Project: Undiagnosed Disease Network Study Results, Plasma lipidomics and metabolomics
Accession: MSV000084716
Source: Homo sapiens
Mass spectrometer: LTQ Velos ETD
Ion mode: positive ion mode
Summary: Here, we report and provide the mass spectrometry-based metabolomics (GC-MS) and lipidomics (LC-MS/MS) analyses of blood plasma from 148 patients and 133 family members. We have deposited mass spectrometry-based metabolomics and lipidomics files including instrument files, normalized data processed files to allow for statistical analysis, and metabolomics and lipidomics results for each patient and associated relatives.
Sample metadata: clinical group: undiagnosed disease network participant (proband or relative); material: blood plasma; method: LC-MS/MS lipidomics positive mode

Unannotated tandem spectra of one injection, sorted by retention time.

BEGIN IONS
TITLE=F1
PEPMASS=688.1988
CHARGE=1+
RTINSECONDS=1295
149.0450 42
221.0846 46
222.0850 22
223.0799 33
225.0436 26
227.0401 23
341.0178 37
342.0182 34
343.0159 100
344.0154 35
345.0137 39
355.0706 23
356.0701 29
357.0677 67
358.0681 26
359.0592 28
360.0289 25
361.0261 87
362.0268 33
363.0226 39
431.0861 42
433.0852 28
END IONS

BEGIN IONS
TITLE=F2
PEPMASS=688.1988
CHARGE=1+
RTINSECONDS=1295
221.0189 3
222.9895 3
268.7248 2
340.9973 6
341.9917 7
342.9506 22
343.9089 7
344.9819 5
354.9384 5
356.0720 7
357.0226 19
358.0573 8
358.9238 14
360.9346 3
428.9954 15
430.0097 25
430.9988 100
431.9934 58
432.9825 86
447.1525 2
449.0237 3
671.1917 3
END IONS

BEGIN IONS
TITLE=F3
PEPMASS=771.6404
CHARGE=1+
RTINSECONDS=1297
184.0406 100
184.8594 4
504.3823 1
629.5383 2
630.5790 11
710.5439 2
711.5424 16
712.5472 4
753.6552 12
END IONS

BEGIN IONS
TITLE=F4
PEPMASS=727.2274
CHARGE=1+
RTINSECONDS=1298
335.6977 22
364.3726 100
365.3215 38
371.1760 17
390.7100 44
391.3695 12
392.4077 24
402.3339 14
407.9290 13
415.4213 12
429.3214 25
486.3751 15
551.8431 13
563.5870 12
564.7393 12
603.6605 13
628.6887 17
667.5885 31
668.5646 26
708.6579 34
709.6467 55
710.5714 29
END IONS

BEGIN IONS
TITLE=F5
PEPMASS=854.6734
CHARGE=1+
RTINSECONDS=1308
263.0769 6
490.4210 10
491.5468 7
492.5006 20
516.5411 5
554.4518 5
566.3286 11
646.5392 5
671.6931 10
740.4623 21
753.6912 5
766.7011 7
769.7245 11
791.6166 27
792.8242 6
793.6952 11
794.6177 18
795.6669 38
796.6216 100
819.7246 9
836.8694 28
837.5991 30
END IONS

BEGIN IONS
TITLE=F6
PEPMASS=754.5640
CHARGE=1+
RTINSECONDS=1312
294.3301 2
361.2810 15
362.2959 26
363.2902 17
392.3174 67
393.3062 100
394.2922 54
613.5711 3
735.6320 5
736.5707 27
END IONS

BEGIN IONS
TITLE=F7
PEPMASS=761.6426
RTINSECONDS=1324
184.0119 100
185.0202 29
186.0563 11
742.5308 3
743.5922 16
END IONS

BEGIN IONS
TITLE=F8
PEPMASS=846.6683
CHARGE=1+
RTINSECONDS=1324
183.9420 4
661.5244 51
787.9424 13
788.5809 100
816.2639 1
END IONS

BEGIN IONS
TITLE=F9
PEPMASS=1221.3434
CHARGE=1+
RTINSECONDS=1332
281.0633 16
341.0218 32
345.0476 13
345.9438 9
355.0471 25
356.0735 12
357.1454 19
416.1696 8
416.9197 10
430.1000 10
431.1195 12
445.1650 10
502.9797 19
504.6505 8
667.2230 16
788.5900 21
817.5212 49
830.7916 26
1171.1995 9
1185.8228 32
1186.5720 46
1187.1725 100
END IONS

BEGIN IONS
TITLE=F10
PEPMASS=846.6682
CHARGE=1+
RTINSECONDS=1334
184.0268 2
526.4785 2
582.5101 1
661.6783 40
663.6940 1
705.7119 2
787.6961 15
788.6305 100
807.6831 1
816.1960 3
817.1986 3
END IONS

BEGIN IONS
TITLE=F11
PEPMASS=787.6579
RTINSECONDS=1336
184.0045 100
184.9911 24
186.0089 10
769.5186 24
END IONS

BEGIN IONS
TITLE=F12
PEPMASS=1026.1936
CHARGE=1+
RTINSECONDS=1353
426.2160 2
721.5140 2
743.9999 1
817.9886 3
831.9391 3
904.8699 5
905.9548 36
906.6408 1
919.9756 2
992.9313 5
994.0074 100
1008.7993 1
1009.8941 13
END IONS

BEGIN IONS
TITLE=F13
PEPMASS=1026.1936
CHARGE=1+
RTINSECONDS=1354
742.9728 3
744.4248 3
816.8097 4
830.9998 5
904.9510 42
919.1063 1
992.9621 100
993.8589 2
1008.9632 11
END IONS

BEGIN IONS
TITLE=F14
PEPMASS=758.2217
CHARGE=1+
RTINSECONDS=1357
147.0658 16
149.0451 63
167.0556 9
184.0736 11
207.0327 8
221.0847 48
225.0433 30
239.0954 16
266.9993 6
281.0515 100
285.0099 13
299.0621 73
326.9663 11
341.0181 70
344.9770 16
355.0705 46
359.0291 56
400.9854 5
415.0373 59
429.0891 19
475.0038 8
503.1099 5
END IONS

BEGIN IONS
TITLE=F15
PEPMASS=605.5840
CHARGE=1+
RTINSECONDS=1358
299.2767 79
300.2985 5
346.3608 76
569.6611 6
570.5659 100
586.5320 3
588.5058 99
END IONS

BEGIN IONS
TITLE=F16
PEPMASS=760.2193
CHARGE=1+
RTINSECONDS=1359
147.0658 22
149.0451 89
184.0736 100
221.0846 60
225.0435 33
239.0953 24
281.0515 96
282.0522 34
283.0487 46
299.0621 75
300.0626 23
301.0598 36
341.0179 52
342.0185 24
343.0160 47
355.0704 35
357.0677 34
359.0290 35
361.0261 29
415.0373 32
416.0371 22
417.0352 53
END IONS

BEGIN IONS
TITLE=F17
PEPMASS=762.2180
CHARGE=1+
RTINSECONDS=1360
184.0220 100
185.0222 5
281.0544 11
282.0268 9
283.0088 12
284.0433 4
299.0042 3
301.0257 3
341.9504 3
342.9822 4
357.1068 4
430.1650 3
431.0836 8
432.0691 7
433.0545 6
504.1245 4
505.0765 13
506.0640 9
507.0640 12
638.5496 26
743.6464 4
744.6049 3
END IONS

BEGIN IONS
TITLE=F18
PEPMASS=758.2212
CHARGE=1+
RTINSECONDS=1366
147.0658 16
149.0450 70
167.0557 10
184.0735 30
207.0328 8
221.0848 46
223.0639 4
225.0434 31
239.0954 16
266.9991 7
281.0515 100
285.0101 17
299.0621 69
326.9666 14
341.0180 74
344.9766 17
355.0704 43
359.0290 58
400.9846 6
415.0373 54
429.0893 13
475.0028 7
END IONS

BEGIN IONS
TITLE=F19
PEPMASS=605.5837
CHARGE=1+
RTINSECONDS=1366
264.2338 3
265.2543 7
299.2566 77
300.1913 3
345.3037 5
346.3462 69
569.6030 8
570.5513 100
571.4036 1
586.5398 3
587.6917 16
588.5585 85
END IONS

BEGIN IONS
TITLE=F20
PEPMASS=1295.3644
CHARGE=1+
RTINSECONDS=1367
280.9485 13
282.8641 7
341.0075 13
343.0316 11
355.1164 27
356.0456 25
357.1942 9
371.0762 15
415.0725 10
428.7334 24
429.4109 12
430.2324 9
502.9614 14
504.1297 22
505.1096 14
1039.2273 9
1041.7153 13
1196.6438 15
1197.9778 11
1259.7078 14
1260.9236 100
1261.7145 12
END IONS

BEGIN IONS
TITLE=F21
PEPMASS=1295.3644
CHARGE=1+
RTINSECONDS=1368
281.1176 22
282.0424 5
341.0919 13
355.0502 35
356.0622 12
415.1013 5
429.1173 32
430.1946 14
445.2034 10
446.2277 5
503.1325 21
504.0355 8
519.2690 5
576.9942 6
590.6005 11
795.6671 4
1238.9528 5
1244.5248 15
1258.7515 22
1259.5773 20
1260.3293 100
1278.8363 8
END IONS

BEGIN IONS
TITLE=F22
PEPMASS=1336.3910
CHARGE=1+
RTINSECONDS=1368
743.8286 34
795.4434 35
981.6987 35
1009.8431 25
1015.7164 42
1052.5294 45
1061.8577 42
1067.8575 84
1070.8225 53
1132.8491 30
1133.6104 43
1247.9418 22
1275.9330 100
1276.9828 53
1318.5322 6
END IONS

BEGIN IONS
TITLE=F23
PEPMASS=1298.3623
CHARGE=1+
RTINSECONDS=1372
267.0935 5
280.9965 4
355.1162 10
356.0141 2
356.9249 6
374.1165 15
429.0417 23
430.0808 8
431.0122 20
431.9596 4
448.2143 5
503.1071 5
504.1491 5
762.5488 10
977.4476 9
1003.8560 6
1196.0082 7
1206.8889 34
1261.3551 13
1262.1564 4
1263.1520 100
1280.4626 9
END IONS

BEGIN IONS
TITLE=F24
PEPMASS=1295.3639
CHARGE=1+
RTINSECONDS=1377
281.0171 25
341.0358 5
355.9956 11
358.3603 12
415.1634 8
427.7553 3
429.1844 32
503.0405 3
805.7758 7
918.5961 14
982.1373 11
1029.7194 16
1099.0039 6
1220.4452 23
1233.1478 7
1236.6365 15
1259.4036 7
1261.1898 100
1266.8107 6
1280.2614 27
1287.9790 22
END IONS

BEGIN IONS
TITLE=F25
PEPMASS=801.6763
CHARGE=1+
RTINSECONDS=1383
184.0226 100
185.0119 14
186.0500 2
782.6417 10
783.6799 10
END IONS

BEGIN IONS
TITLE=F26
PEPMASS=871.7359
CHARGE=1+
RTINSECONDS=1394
586.9091 8
633.4949 16
687.1529 12
688.4534 78
689.5400 16
747.7214 6
748.6738 6
772.9348 6
776.6898 9
799.7504 19
809.9126 9
810.7009 6
811.6265 15
812.6754 98
813.6196 100
825.6708 12
829.3241 8
838.7289 7
842.2092 6
852.6730 24
853.8463 53
855.6421 5
END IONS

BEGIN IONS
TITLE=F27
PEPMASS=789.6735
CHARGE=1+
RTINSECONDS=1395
184.0576 100
185.0437 21
186.1646 6
770.6568 10
771.6550 16
END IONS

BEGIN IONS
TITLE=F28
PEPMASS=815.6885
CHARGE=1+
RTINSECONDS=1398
184.0600 100
185.0550 26
186.1372 6
604.7538 1
797.7085 30
END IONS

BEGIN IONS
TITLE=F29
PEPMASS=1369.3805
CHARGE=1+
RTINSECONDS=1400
341.2498 9
343.1017 39
354.9221 44
356.0686 32
357.1614 21
369.1825 8
415.0624 11
429.0997 43
430.1154 27
431.1523 31
445.0920 17
503.0579 7
504.1497 20
505.1641 18
520.3247 23
766.7048 7
985.9382 8
1023.4746 9
1094.2047 9
1319.3579 12
1334.7440 100
1335.3995 100
END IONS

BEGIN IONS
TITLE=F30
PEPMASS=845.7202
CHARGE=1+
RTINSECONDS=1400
184.0852 37
607.4578 39
630.8292 16
631.6101 23
634.1909 18
660.5782 32
662.4430 44
742.4514 12
753.1299 31
760.6622 31
761.6178 77
785.6115 26
786.5382 18
787.7619 22
809.6730 21
815.5965 15
816.5446 100
819.5453 20
827.7190 86
828.5966 28
836.1867 63
837.1305 14
END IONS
